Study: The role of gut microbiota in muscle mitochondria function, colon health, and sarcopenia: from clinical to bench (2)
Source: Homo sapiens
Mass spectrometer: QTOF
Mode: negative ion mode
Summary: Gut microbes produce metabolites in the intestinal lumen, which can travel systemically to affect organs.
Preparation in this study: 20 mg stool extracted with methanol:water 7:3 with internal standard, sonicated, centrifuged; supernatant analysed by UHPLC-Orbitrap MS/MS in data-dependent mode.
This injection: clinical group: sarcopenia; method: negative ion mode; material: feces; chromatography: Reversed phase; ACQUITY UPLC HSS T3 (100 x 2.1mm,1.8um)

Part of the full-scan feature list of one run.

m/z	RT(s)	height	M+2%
783.578	424	4.2e5	11
391.285	424	1.1e5	2
427.262	424	8.2e4	22
451.306	424	4.5e4	3
61.989	424	1.1e4	-
553.319	424	8.5e3	10
805.557	424	4.7e3	12
552.125	424	3.6e3	91
491.209	425	1.4e4	11
454.280	425	6.4e3	-
591.317	430	2.9e4	4
654.313	430	1.5e4	6
589.302	430	1.2e4	-
627.293	430	6.1e3	33
652.297	430	2.7e3	-
556.330	430	1.9e4	-
427.215	434	3.9e3	-
389.269	435	7.7e4	-
779.544	435	1.1e4	17
425.245	435	4.0e3	36
550.109	435	1.8e3	78
556.331	437	3.7e4	5
215.165	437	2.0e4	-
257.819	438	2.1e3	-
209.949	439	3.8e3	-
219.845	439	2.3e3	-
255.821	440	2.0e3	-
425.245	443	4.6e3	34
389.269	443	2.4e4	-
471.243	447	4.8e5	4
943.489	447	4.4e3	18
493.223	447	3.3e3	-
965.470	447	3.2e3	20
556.217	448	2.1e3	-
451.305	448	6.1e3	-
781.559	450	1.4e4	-
389.269	450	5.0e4	-
779.545	450	2.6e4	-
449.290	450	1.6e4	-
425.246	450	1.2e4	-
474.244	450	2.8e3	-
513.287	450	1.9e3	-
391.285	453	5.1e4	2
427.261	453	1.7e4	25
783.574	453	5.3e3	11
437.239	454	5.6e3	-
424.246	458	4.1e3	-
389.269	459	3.0e4	-
425.246	459	2.3e3	-
779.544	459	2.1e3	18
449.290	459	1.9e3	-
157.123	461	3.2e3	-
343.248	463	8.3e3	-
319.204	463	3.1e3	35
59.015	463	3.0e3	-
473.218	464	4.0e3	-
313.238	464	8.1e3	-
436.335	465	1.9e3	-
217.003	466	3.2e3	-
447.310	467	2.0e3	-
387.253	468	9.5e3	-
438.261	468	2.1e3	-
497.292	468	2.0e3	-
313.238	470	8.1e3	-
219.977	472	2.5e3	-
171.139	472	2.6e3	-
427.178	472	2.4e3	-
209.949	473	6.1e3	-
229.181	475	4.1e3	-
453.231	477	9.8e4	4
438.262	479	2.1e4	3
243.196	481	4.6e3	-
243.899	482	5.5e3	-
245.895	482	2.0e3	-
391.285	487	4.8e4	2
451.305	487	2.4e4	4
783.577	487	1.3e5	7
427.261	487	3.6e4	23
491.209	487	1.1e4	7
476.262	487	3.2e3	-
805.557	487	3.0e3	-
438.262	489	2.4e4	3
467.246	490	2.0e3	-
315.253	492	1.8e3	-
209.949	494	5.7e3	-
490.265	495	2.1e3	-
476.263	497	4.3e3	-
805.557	497	2.5e3	13
783.577	498	1.5e5	7
391.285	498	1.2e5	2
427.262	498	8.5e4	23
491.210	498	2.8e4	6
454.280	498	1.5e4	4
61.989	498	1.2e4	-
115.921	498	2.7e3	-
781.559	499	2.3e3	-
134.895	500	2.6e4	-
389.268	500	3.5e3	-
425.245	500	1.9e3	-
452.264	500	1.8e3	-
536.261	501	2.3e4	14
171.139	501	2.0e3	-
436.337	501	1.5e5	6
499.332	501	6.8e4	7
873.679	501	2.0e4	32
315.253	501	1.2e4	-
378.249	501	4.1e3	-
472.312	501	3.3e3	30
351.230	501	3.0e3	39
521.312	501	2.5e3	-
550.328	501	2.3e3	-
118.919	506	3.6e3	-
185.154	507	2.0e3	-
452.277	509	3.1e3	-
385.259	509	5.0e3	-
449.326	509	4.3e3	-
59.015	509	2.5e3	-
361.214	509	2.3e3	32
515.303	510	5.8e3	-
243.196	511	2.6e3	-
209.949	513	3.7e3	-
245.895	514	1.8e3	-
243.899	515	5.0e3	-
415.280	517	1.0e4	4
295.228	520	1.5e5	1
331.204	520	8.7e3	24
223.170	520	2.5e3	-
377.229	520	1.9e3	-
380.204	520	2.1e3	-
452.277	521	3.5e4	2
552.202	521	2.1e3	-
554.344	526	2.4e3	-
385.259	526	1.2e4	-
361.214	526	4.7e3	34
59.015	526	4.5e3	-
557.318	526	2.6e3	-
481.261	526	1.9e3	-
271.228	527	8.2e4	1
307.204	527	3.8e3	31
537.324	529	5.7e3	9
467.246	529	2.3e3	-
239.066	529	1.9e3	-
345.264	532	1.9e4	2
321.219	532	6.2e3	29
455.246	534	2.5e4	4
295.227	534	1.8e4	2
478.292	539	2.6e3	-
241.181	539	2.1e3	-
271.227	543	2.1e3	-
269.211	544	1.9e3	-
429.296	546	7.9e3	-
297.243	546	2.5e3	-
382.220	555	1.8e3	-
297.243	556	8.7e4	1
333.219	556	6.1e3	27
375.290	557	7.6e3	-
356.235	558	1.8e3	-
285.242	560	2.6e3	-
535.308	562	2.0e3	-
371.279	565	6.1e3	-
347.235	565	2.7e3	31
199.170	574	9.2e3	-
387.274	577	3.5e3	-
59.015	577	2.0e3	-
295.227	579	9.0e3	-
537.323	580	2.3e3	-
435.310	584	3.0e3	-
375.289	585	1.2e4	3
751.585	585	4.0e3	14
411.266	585	2.8e3	35
295.264	586	3.7e3	-
132.900	589	4.3e3	-
161.914	590	4.3e3	-
384.236	590	2.7e3	-
299.259	591	2.5e5	1
399.184	591	2.4e5	4
116.929	591	1.3e5	-
335.235	591	5.1e4	24
99.926	591	2.8e4	3
117.929	591	9.9e3	-
621.505	591	5.5e3	-
397.188	591	5.0e3	-
114.934	591	3.6e3	-
115.921	592	6.2e3	-
134.895	592	1.6e5	-
136.892	592	4.0e4	-
135.895	592	1.0e4	-
137.892	592	3.3e3	-
358.251	596	5.1e4	24
61.989	596	4.1e4	-
382.295	596	3.4e4	2
385.270	596	1.5e4	21
59.015	596	3.1e3	-
213.186	599	3.6e3	-
373.294	604	4.2e3	-
349.250	604	2.5e3	32
297.243	605	1.3e4	-
275.237	608	5.8e3	-
371.235	608	4.3e3	31
335.258	608	3.2e3	-
271.227	609	1.9e3	-
297.243	613	2.0e3	-
399.310	617	1.5e4	2
375.266	617	1.5e4	25
334.251	624	2.7e3	27
134.895	627	1.2e5	-
397.295	627	9.9e3	-
135.895	627	7.8e3	-
136.892	627	2.9e4	-
373.251	627	1.7e4	25
277.217	630	1.0e4	-
389.245	633	3.6e3	30
283.263	636	2.4e3	-
360.266	639	8.4e3	31
387.285	639	4.4e3	-
61.989	640	1.2e4	-
384.311	640	1.9e3	-
161.914	649	6.9e3	-
253.217	649	4.2e3	-
135.895	649	1.1e4	-
159.939	649	1.8e3	-
134.895	650	1.5e5	-
136.892	650	4.1e4	2
115.921	650	1.0e4	-
132.900	650	3.8e3	-
351.266	650	1.9e3	30
234.819	657	2.2e3	-
982.987	660	1.8e3	-
134.895	661	1.3e5	-
136.892	661	3.5e4	-
135.895	661	8.6e3	-
116.928	663	8.1e4	-
158.939	663	5.3e4	2
99.926	663	2.0e4	3
379.157	663	2.0e4	4
117.928	663	6.2e3	-
391.261	663	3.9e3	29
114.934	663	2.6e3	-
216.853	663	2.4e3	-
429.191	663	4.9e3	-
114.949	663	4.7e3	-
455.209	663	3.1e3	-
279.232	663	2.0e3	-
479.209	669	2.2e3	-
415.261	669	2.1e3	35
216.853	669	1.9e3	-
555.133	673	2.6e3	15
455.209	673	1.1e4	6
391.260	673	5.5e3	29
498.914	693	2.7e3	-
154.973	694	6.3e3	-
134.894	699	5.0e4	-
158.939	701	2.7e4	-
1035.990	701	6.4e3	-
116.928	702	6.9e4	-
99.926	702	1.3e4	3
117.929	702	6.2e3	-
216.853	702	2.6e3	-
114.949	702	2.3e3	-
381.173	703	1.1e5	3
379.178	703	2.5e3	-
281.248	703	2.0e4	-
114.934	703	2.5e3	-
378.917	706	2.4e3	-
134.894	706	3.8e4	-
136.891	706	1.0e4	-
115.921	706	3.5e3	-
161.914	706	2.5e3	-
362.939	712	4.9e3	-
248.960	713	8.8e3	-
112.986	718	1.2e5	-
384.934	718	2.2e3	-
68.996	719	9.2e3	-
1033.988	719	4.0e5	-
158.939	724	2.2e4	3
116.929	725	1.1e5	-
99.926	725	1.6e4	-
117.929	725	7.9e3	-
114.934	725	3.6e3	-
307.263	725	3.2e3	-
146.966	725	2.8e3	-
61.989	725	2.0e3	-
118.927	725	1.8e3	-
143.991	725	3.0e3	-
141.017	726	1.2e5	-
417.321	726	2.9e4	2
59.015	726	1.7e4	-
305.023	726	1.5e4	-
387.025	726	1.2e4	-
223.020	726	7.4e3	-
363.250	726	5.0e3	-
469.028	726	4.9e3	-
194.989	726	2.4e3	-
445.253	726	1.8e3	-
281.248	727	9.8e3	-
118.919	727	4.3e4	-
393.276	728	3.0e3	-
283.028	728	2.5e3	-
102.923	728	2.0e3	-
201.025	728	2.7e4	10
299.005	728	3.7e3	-
343.036	729	9.4e3	28
359.014	729	1.7e4	13
517.002	729	4.2e3	24
378.983	730	4.2e3	17
614.982	730	2.5e3	21
217.003	730	1.7e5	1
374.992	730	6.5e4	9
532.980	730	1.6e4	10
173.013	730	8.1e3	-
690.968	730	4.3e3	19
550.952	730	2.8e3	52
456.994	730	2.8e3	-
220.995	730	1.8e3	-
392.964	731	6.1e3	39
410.936	731	2.9e3	84
234.975	731	1.5e4	35
980.013	736	2.0e3	-
219.978	738	2.7e3	-
192.958	739	3.1e3	-
134.895	741	3.8e3	-
219.849	741	3.4e3	-
255.821	741	2.5e3	-
257.819	741	2.4e3	-
153.869	742	2.8e3	-
155.865	742	2.1e3	-
197.808	743	4.0e4	-
195.811	743	3.3e4	-
199.805	743	1.7e4	15
160.842	743	1.6e4	93
164.837	743	4.9e3	-
114.934	743	3.2e3	-
118.927	743	2.3e3	-
116.929	743	1.2e5	-
99.926	743	1.8e4	3
117.929	743	9.5e3	-
209.949	745	3.9e3	-
243.899	745	2.8e3	-
219.978	747	2.2e3	-
217.003	748	2.8e3	-
225.926	754	2.0e3	-
219.852	755	3.4e3	-
221.850	756	3.2e3	-
141.868	756	2.1e3	-
232.874	763	3.1e3	-
254.856	763	2.0e3	-
254.949	763	1.8e3	-
98.957	764	2.3e4	-
216.909	764	3.9e3	-
292.895	764	2.4e3	-
330.842	764	1.9e3	-
194.928	764	6.6e3	-
96.961	765	8.4e5	-
79.958	765	3.5e4	-
97.960	765	3.5e3	-
247.839	768	4.9e3	-
167.882	771	1.8e3	-
210.900	771	2.1e3	-
